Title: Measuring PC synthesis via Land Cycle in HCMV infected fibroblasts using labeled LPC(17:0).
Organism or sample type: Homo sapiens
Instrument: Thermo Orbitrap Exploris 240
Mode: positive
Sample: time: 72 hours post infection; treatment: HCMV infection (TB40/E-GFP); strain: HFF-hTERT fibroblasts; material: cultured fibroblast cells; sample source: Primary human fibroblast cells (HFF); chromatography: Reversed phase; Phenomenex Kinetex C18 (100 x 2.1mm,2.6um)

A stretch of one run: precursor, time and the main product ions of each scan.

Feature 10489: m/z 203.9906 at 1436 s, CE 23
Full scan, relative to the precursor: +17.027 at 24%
productMz = [203.9903, 194.1465, 52.9330, 80.0957, 100.1119, 75.0054];
RelativeIntensity = [10000, 2046, 1951, 1883, 1814, 1788];

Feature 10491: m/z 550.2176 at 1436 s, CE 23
productMz = [228.9591, 228.9747, 280.1329, 336.1573, 165.9413];
RelativeIntensity = [10000, 4902, 3198, 2737, 2683];

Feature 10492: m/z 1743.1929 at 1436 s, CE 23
productMz = [202.0893, 881.6245, 324.7361, 1332.8373, 166.9364, 294.5511, 859.0133, 883.0112, 676.4717, 214.6716];
RelativeIntensity = [10000, 7393, 6626, 6450, 6377, 6157, 5938, 5796, 5605, 5601];

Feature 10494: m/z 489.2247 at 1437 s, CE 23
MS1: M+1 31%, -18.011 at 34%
productMz = [489.2244, 202.0893, 388.7803, 342.7317, 234.2255, 293.1869, 124.0952];
RelativeIntensity = [10000, 1028, 523, 496, 474, 443, 433];

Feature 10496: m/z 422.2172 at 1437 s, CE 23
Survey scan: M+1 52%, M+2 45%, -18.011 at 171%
productMz = [228.9634, 368.6115, 57.7012, 94.2279, 92.9076, 198.4972, 80.4131, 133.7899, 81.6736, 88.0930];
RelativeIntensity = [10000, 8799, 6831, 6709, 6558, 6299, 6230, 6157, 6128, 6011];

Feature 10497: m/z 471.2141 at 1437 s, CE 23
productMz = [471.2134, 228.9708, 228.9555, 373.0608, 122.0095, 310.9156];
RelativeIntensity = [10000, 9028, 3337, 1791, 1768, 1768];

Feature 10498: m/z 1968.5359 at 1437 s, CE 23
productMz = [1098.2395, 531.9799, 165.2978, 269.2344];
RelativeIntensity = [10000, 9053, 8799, 8779];

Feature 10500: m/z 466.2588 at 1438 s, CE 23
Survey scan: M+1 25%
productMz = [228.9719, 112.0869, 309.7524, 342.1908];
RelativeIntensity = [10000, 8042, 7686, 7563];

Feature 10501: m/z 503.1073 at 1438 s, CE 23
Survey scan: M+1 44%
productMz = [299.0619, 415.0361, 202.0894, 149.0448, 281.0504, 344.9780, 269.0762, 169.9224, 197.2258, 246.0203];
RelativeIntensity = [10000, 8999, 6353, 3958, 3821, 3596, 3584, 3501, 3386, 3176];

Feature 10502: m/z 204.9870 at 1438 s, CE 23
productMz = [204.9867, 84.9596];
RelativeIntensity = [10000, 1404];

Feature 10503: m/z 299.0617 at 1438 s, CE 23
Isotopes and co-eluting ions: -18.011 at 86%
productMz = [228.9700, 225.1278, 202.0659, 202.0893, 299.0623, 71.0410, 206.0518];
RelativeIntensity = [10000, 4487, 4265, 3757, 3218, 1991, 1895];

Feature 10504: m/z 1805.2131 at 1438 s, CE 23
productMz = [202.0892, 1034.6077, 583.5887, 664.6691, 272.7303, 331.1552, 1091.5887, 228.9638, 178.1474, 840.9980];
RelativeIntensity = [10000, 6304, 5264, 5210, 4910, 4834, 4758, 4722, 4568, 4470];

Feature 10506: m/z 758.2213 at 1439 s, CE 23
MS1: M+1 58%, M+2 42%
productMz = [299.0619, 429.0886, 503.1076, 415.0366, 355.0701, 359.0286, 281.0515, 221.0843, 341.0195, 239.0952];
RelativeIntensity = [10000, 7334, 5845, 4929, 4490, 3909, 3308, 1956, 1743, 1735];

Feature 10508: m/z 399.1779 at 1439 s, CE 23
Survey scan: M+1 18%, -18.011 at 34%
productMz = [399.1780, 83.3804, 287.0757, 141.2213, 228.9682, 83.3506, 56.3120, 68.1684];
RelativeIntensity = [10000, 247, 243, 232, 222, 209, 207, 202];

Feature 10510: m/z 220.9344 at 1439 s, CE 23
productMz = [202.0777, 90.9767, 143.1086, 122.1046, 68.9995, 89.9607];
RelativeIntensity = [10000, 9211, 1736, 1728, 1364, 1297];

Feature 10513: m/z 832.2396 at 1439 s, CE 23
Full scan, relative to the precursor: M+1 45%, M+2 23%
productMz = [355.0695, 202.0777, 299.0621, 429.0890, 221.0844, 281.0522, 107.9671, 415.0368, 503.1083, 93.0456];
RelativeIntensity = [10000, 4497, 2695, 2319, 1736, 1652, 985, 983, 923, 870];

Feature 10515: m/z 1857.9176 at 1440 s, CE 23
productMz = [202.0777, 228.9701, 588.2139, 496.5968, 471.0702, 181.3565, 855.7277, 392.3161];
RelativeIntensity = [10000, 2396, 2267, 2206, 2072, 2070, 2052, 2042];

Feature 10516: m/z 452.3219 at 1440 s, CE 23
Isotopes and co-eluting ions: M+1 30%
productMz = [202.0778, 177.8062, 100.9573, 387.0303, 214.1136, 263.0892, 263.9973, 201.1634];
RelativeIntensity = [10000, 2546, 2258, 2245, 2217, 2147, 2144, 2004];

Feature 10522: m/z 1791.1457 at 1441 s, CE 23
productMz = [1680.4233, 1366.4250, 483.0196, 388.4273, 436.1320];
RelativeIntensity = [10000, 9399, 9165, 8081, 7466];

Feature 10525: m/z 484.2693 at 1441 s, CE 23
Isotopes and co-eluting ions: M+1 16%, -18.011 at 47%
productMz = [202.0777, 484.2749, 228.9625, 81.9258, 410.6626, 266.7104, 86.9677, 95.0404];
RelativeIntensity = [10000, 4353, 2549, 1642, 1633, 1583, 1423, 1368];

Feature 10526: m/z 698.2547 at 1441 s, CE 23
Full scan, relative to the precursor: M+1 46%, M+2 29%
productMz = [202.0780, 295.1036, 332.2676, 86.1057, 579.2814, 186.8457, 118.0181, 322.1501, 218.0665];
RelativeIntensity = [10000, 2583, 2179, 1854, 1847, 1841, 1833, 1791, 1670];

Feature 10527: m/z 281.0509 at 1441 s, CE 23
productMz = [202.0774, 281.0512, 67.0801, 80.0343, 103.8663];
RelativeIntensity = [10000, 4661, 1849, 1737, 1636];

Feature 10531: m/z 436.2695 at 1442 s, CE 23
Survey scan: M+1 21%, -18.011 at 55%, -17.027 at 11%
productMz = [228.9668, 64.0305, 127.9954, 331.3115, 240.9840];
RelativeIntensity = [10000, 7935, 7373, 6816, 6167];

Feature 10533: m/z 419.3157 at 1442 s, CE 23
productMz = [120.0149, 326.2469, 127.8977, 106.1223];
RelativeIntensity = [10000, 9985, 9810, 9751];

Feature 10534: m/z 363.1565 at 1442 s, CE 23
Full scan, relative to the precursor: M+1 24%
productMz = [363.1559, 216.8516];
RelativeIntensity = [10000, 972];

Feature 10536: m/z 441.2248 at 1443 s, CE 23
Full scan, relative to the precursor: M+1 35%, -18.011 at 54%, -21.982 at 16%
productMz = [441.2242, 228.9718, 228.9598, 62.0657, 398.0799, 119.9740];
RelativeIntensity = [10000, 424, 382, 373, 365, 300];

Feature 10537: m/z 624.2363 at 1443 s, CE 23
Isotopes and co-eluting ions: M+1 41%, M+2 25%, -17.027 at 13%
productMz = [365.1360, 162.0961, 167.1884, 182.1041, 228.9667, 81.0643, 69.8955, 151.8042];
RelativeIntensity = [10000, 9712, 9092, 8965, 8740, 8677, 8169, 7700];

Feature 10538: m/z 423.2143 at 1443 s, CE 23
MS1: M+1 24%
productMz = [423.2138, 228.9634, 334.1445, 116.8417, 86.0864, 132.0313, 67.0825, 77.0541];
RelativeIntensity = [10000, 931, 724, 606, 599, 574, 539, 517];

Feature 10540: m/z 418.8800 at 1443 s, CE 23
productMz = [384.0473, 282.9054, 157.1382, 61.0721, 135.1494];
RelativeIntensity = [10000, 9370, 7290, 6665, 6479];

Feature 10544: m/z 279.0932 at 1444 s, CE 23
productMz = [279.0932, 228.9687, 219.0539, 121.0239];
RelativeIntensity = [10000, 2881, 513, 505];
